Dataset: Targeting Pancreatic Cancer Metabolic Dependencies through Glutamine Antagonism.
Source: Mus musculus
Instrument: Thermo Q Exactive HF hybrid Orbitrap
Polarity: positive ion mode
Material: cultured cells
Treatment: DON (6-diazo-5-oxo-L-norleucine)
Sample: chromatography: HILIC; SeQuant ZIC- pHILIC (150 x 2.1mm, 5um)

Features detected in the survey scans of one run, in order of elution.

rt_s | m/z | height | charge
1495 | 782.7727 | 2.6e5 | -
1497 | 128.9270 | 8.2e5 | -
1497 | 381.8765 | 4.0e5 | -
1497 | 382.8775 | 2.6e5 | -
1497 | 122.0541 | 2.6e5 | -
1498 | 128.9807 | 5.6e5 | -
1498 | 236.9213 | 4.4e5 | -
1498 | 128.9003 | 2.5e5 | -
1505 | 128.9803 | 6.1e5 | -
1507 | 128.9263 | 3.7e5 | -
1509 | 128.9807 | 3.7e5 | -
1510 | 74.0971 | 2.1e6 | -
1512 | 128.9801 | 3.0e5 | -
1544 | 250.8913 | 2.9e5 | -
1547 | 144.9275 | 1.8e6 | 1
1547 | 213.0980 | 9.6e5 | -
1550 | 266.8651 | 2.5e5 | -
1554 | 160.9012 | 2.0e6 | -
1554 | 162.8994 | 2.5e5 | -
1564 | 243.9804 | 6.5e5 | 1
1565 | 176.8751 | 3.3e6 | 1
1565 | 94.9301 | 1.6e6 | -
1565 | 96.9281 | 2.5e5 | -
1568 | 250.0507 | 4.1e6 | 1
1569 | 178.8732 | 7.3e5 | -
1569 | 198.9226 | 3.1e5 | -
1569 | 298.8129 | 2.9e5 | -
1579 | 213.0980 | 1.0e6 | -
1593 | 213.0980 | 1.2e6 | -
1594 | 144.9275 | 1.5e6 | 1
1609 | 213.0980 | 1.2e6 | -
1654 | 213.0980 | 1.3e6 | -
1663 | 213.0979 | 1.3e6 | -
1687 | 213.0979 | 1.3e6 | -
1712 | 213.0979 | 2.0e6 | -
1717 | 213.0978 | 1.9e6 | -
1732 | 213.0978 | 2.0e6 | -
1738 | 213.0978 | 2.0e6 | -
1756 | 213.0979 | 2.0e6 | -
1790 | 213.0978 | 2.1e6 | -
